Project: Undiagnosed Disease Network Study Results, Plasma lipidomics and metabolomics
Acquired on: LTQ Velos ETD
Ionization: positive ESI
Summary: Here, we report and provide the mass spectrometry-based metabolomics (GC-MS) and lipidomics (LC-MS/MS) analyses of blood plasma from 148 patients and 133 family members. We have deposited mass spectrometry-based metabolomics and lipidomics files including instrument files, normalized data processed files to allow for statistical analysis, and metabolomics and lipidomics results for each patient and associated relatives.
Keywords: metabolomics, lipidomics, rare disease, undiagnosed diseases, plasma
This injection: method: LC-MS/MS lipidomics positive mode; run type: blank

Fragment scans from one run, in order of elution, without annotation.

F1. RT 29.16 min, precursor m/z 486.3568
{"peaks": [[283.338, 4], [398.135, 8], [399.233, 100], [400.363, 4], [401.179, 13], [426.327, 8], [428.126, 10], [444.150, 4], [450.283, 6], [451.307, 6], [467.357, 5], [468.300, 37], [469.281, 34], [477.683, 4]]}

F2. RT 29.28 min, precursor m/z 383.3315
{"peaks": [[137.138, 8], [157.167, 12], [163.163, 7], [239.221, 8], [247.227, 11], [253.203, 19], [295.143, 14], [301.271, 8], [323.132, 27], [325.174, 11], [327.203, 19], [337.242, 8], [347.207, 9], [365.243, 100]]}

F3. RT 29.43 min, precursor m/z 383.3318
{"peaks": [[157.098, 1], [163.179, 1], [247.306, 1], [253.168, 2], [295.178, 2], [301.190, 1], [309.202, 1], [323.175, 3], [325.148, 1], [327.083, 2], [337.243, 1], [347.224, 1], [365.300, 10], [383.332, 100]]}

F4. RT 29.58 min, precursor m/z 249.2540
{"peaks": [[118.093, 29], [132.080, 100], [231.145, 10]]}

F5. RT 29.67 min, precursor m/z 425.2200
{"peaks": [[237.098, 9], [251.102, 8], [281.186, 7], [295.140, 13], [337.223, 10], [351.096, 9], [365.187, 100], [366.319, 8], [367.162, 17], [379.343, 7], [389.145, 8], [406.441, 11], [407.263, 45], [408.273, 20]]}

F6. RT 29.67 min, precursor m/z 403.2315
{"peaks": [[283.264, 100], [284.267, 20], [384.229, 5]]}

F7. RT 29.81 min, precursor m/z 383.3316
{"peaks": [[123.152, 1], [137.126, 1], [157.056, 1], [251.111, 1], [253.224, 2], [295.156, 2], [301.138, 1], [309.198, 1], [323.239, 3], [325.286, 1], [327.074, 3], [365.244, 12], [366.317, 1], [383.337, 100]]}

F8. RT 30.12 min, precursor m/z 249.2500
{"peaks": [[118.119, 28], [132.114, 100], [231.153, 10]]}

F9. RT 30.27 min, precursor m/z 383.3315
{"peaks": [[123.021, 8], [163.119, 8], [239.256, 8], [253.167, 14], [267.024, 9], [295.260, 12], [301.250, 10], [309.248, 7], [323.190, 23], [325.122, 13], [327.128, 20], [355.361, 7], [365.245, 100], [366.269, 10]]}

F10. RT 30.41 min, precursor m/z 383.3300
{"peaks": [[123.059, 8], [137.048, 8], [157.184, 11], [247.241, 12], [253.299, 15], [295.226, 13], [301.218, 10], [309.234, 7], [323.153, 26], [325.175, 13], [327.130, 23], [337.290, 7], [365.358, 100], [366.227, 7]]}

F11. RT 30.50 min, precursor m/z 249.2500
{"peaks": [[118.136, 29], [132.152, 100], [231.158, 10]]}

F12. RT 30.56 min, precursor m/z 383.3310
{"peaks": [[157.085, 1], [163.130, 2], [239.222, 1], [247.250, 1], [253.190, 2], [295.110, 2], [301.231, 1], [309.112, 1], [323.141, 3], [325.154, 1], [327.116, 3], [347.213, 1], [365.301, 11], [383.334, 100]]}

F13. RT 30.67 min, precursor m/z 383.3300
{"peaks": [[137.144, 8], [157.145, 9], [239.189, 11], [247.280, 10], [253.165, 20], [267.149, 8], [295.194, 15], [301.164, 9], [323.177, 28], [325.287, 10], [327.101, 23], [347.197, 8], [364.683, 10], [365.338, 100]]}

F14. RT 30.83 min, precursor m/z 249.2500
{"peaks": [[118.122, 28], [132.142, 100], [231.115, 10]]}

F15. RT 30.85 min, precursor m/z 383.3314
{"peaks": [[137.116, 7], [157.091, 13], [163.182, 9], [239.186, 8], [247.232, 10], [253.131, 15], [295.156, 14], [301.142, 11], [309.166, 10], [323.136, 27], [325.205, 11], [327.126, 26], [347.223, 9], [365.261, 100]]}

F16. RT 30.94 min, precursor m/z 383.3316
{"peaks": [[123.064, 9], [137.041, 8], [157.108, 10], [163.163, 9], [239.206, 9], [247.286, 11], [253.098, 18], [295.167, 12], [323.126, 26], [325.224, 10], [327.095, 21], [337.137, 9], [365.277, 100], [366.143, 11]]}

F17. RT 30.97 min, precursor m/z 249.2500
{"peaks": [[118.105, 28], [132.127, 100], [231.140, 10]]}

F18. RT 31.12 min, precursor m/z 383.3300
{"peaks": [[123.093, 8], [137.116, 9], [157.116, 10], [163.079, 11], [239.066, 8], [247.278, 9], [253.110, 18], [295.140, 15], [301.231, 9], [323.184, 29], [325.196, 12], [327.097, 31], [347.259, 9], [365.270, 100]]}

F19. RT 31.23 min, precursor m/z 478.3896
{"peaks": [[391.327, 6], [393.167, 10], [418.278, 17], [419.084, 18], [420.175, 10], [421.207, 13], [433.341, 6], [435.167, 7], [442.243, 8], [443.195, 11], [460.181, 51], [461.226, 60], [469.058, 8], [478.385, 100]]}

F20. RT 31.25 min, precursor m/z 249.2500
{"peaks": [[118.109, 28], [132.135, 100], [231.150, 11]]}

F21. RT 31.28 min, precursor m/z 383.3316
{"peaks": [[123.093, 7], [157.167, 12], [163.186, 7], [247.312, 14], [253.139, 18], [295.162, 14], [301.206, 9], [309.257, 7], [323.196, 30], [325.190, 10], [327.143, 27], [337.219, 7], [365.298, 100], [366.263, 8]]}

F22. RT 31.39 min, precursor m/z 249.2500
{"peaks": [[118.102, 31], [132.122, 100], [231.119, 10]]}

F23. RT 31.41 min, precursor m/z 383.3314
{"peaks": [[137.131, 7], [157.205, 10], [163.154, 9], [211.141, 8], [247.230, 9], [251.091, 7], [253.146, 15], [295.110, 15], [301.247, 8], [323.230, 24], [325.177, 8], [327.114, 24], [347.292, 7], [365.281, 100]]}

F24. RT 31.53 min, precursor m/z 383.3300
{"peaks": [[123.144, 7], [137.060, 8], [157.159, 10], [163.131, 9], [239.162, 9], [247.266, 11], [253.185, 18], [295.124, 13], [323.214, 24], [325.145, 9], [327.113, 22], [337.222, 8], [347.327, 7], [365.255, 100]]}

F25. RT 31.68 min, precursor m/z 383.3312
{"peaks": [[123.046, 1], [137.068, 1], [163.159, 1], [239.261, 1], [247.204, 1], [253.122, 2], [295.130, 2], [301.152, 1], [309.133, 1], [323.283, 3], [325.201, 1], [327.171, 3], [365.300, 11], [383.337, 100]]}

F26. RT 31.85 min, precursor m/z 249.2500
{"peaks": [[118.104, 27], [132.106, 100], [231.143, 11]]}

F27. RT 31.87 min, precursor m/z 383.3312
{"peaks": [[137.054, 9], [157.091, 10], [163.138, 9], [225.139, 7], [247.248, 10], [253.167, 17], [295.181, 17], [301.224, 9], [309.294, 7], [323.126, 23], [325.133, 11], [327.085, 30], [365.281, 100], [366.085, 8]]}

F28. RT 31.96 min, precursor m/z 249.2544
{"peaks": [[118.135, 28], [132.129, 100], [231.176, 11]]}

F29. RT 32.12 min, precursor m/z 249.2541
{"peaks": [[118.127, 30], [132.135, 100], [231.123, 11]]}

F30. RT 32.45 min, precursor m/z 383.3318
{"peaks": [[123.103, 9], [137.046, 8], [157.072, 8], [163.164, 9], [225.252, 7], [253.141, 17], [295.106, 17], [301.325, 8], [309.150, 8], [323.205, 27], [325.278, 8], [327.100, 25], [365.251, 100], [366.253, 8]]}

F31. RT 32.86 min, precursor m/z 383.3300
{"peaks": [[157.090, 10], [163.149, 8], [209.112, 8], [239.142, 9], [247.198, 10], [253.046, 16], [295.131, 11], [301.186, 8], [309.190, 9], [323.205, 25], [325.164, 9], [327.076, 24], [347.198, 8], [365.244, 100]]}

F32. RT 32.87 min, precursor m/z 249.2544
{"peaks": [[118.143, 33], [132.090, 100], [231.157, 11]]}

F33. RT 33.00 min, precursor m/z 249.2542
{"peaks": [[118.112, 30], [132.097, 100], [231.135, 10]]}

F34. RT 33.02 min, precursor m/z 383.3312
{"peaks": [[123.073, 10], [157.131, 11], [163.184, 9], [239.219, 7], [253.209, 17], [271.211, 7], [295.156, 12], [301.269, 8], [309.196, 8], [323.185, 21], [325.159, 7], [327.096, 17], [341.212, 7], [365.316, 100]]}

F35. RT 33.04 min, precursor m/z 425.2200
{"peaks": [[123.003, 7], [237.147, 7], [239.073, 7], [281.161, 5], [295.097, 15], [337.265, 8], [343.168, 6], [365.234, 100], [366.351, 7], [367.243, 18], [379.335, 7], [389.450, 6], [407.327, 50], [408.380, 18]]}

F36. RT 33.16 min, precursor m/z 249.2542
{"peaks": [[118.127, 27], [132.111, 100], [231.167, 11]]}

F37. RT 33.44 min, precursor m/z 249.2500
{"peaks": [[118.095, 30], [132.085, 100], [231.137, 11]]}

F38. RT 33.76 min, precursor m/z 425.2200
{"peaks": [[237.178, 6], [281.272, 8], [295.153, 17], [323.235, 6], [325.144, 6], [337.166, 10], [351.187, 7], [365.198, 100], [367.215, 13], [383.217, 6], [389.300, 9], [406.420, 9], [407.298, 52], [408.294, 16]]}

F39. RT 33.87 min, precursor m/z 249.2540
{"peaks": [[118.113, 31], [132.113, 100], [231.124, 11]]}

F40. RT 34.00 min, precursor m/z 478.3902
{"peaks": [[391.259, 8], [393.346, 10], [415.212, 9], [417.346, 9], [418.238, 14], [419.262, 19], [420.338, 9], [421.261, 11], [442.467, 7], [443.255, 10], [459.654, 9], [460.384, 39], [461.301, 56], [478.385, 100]]}
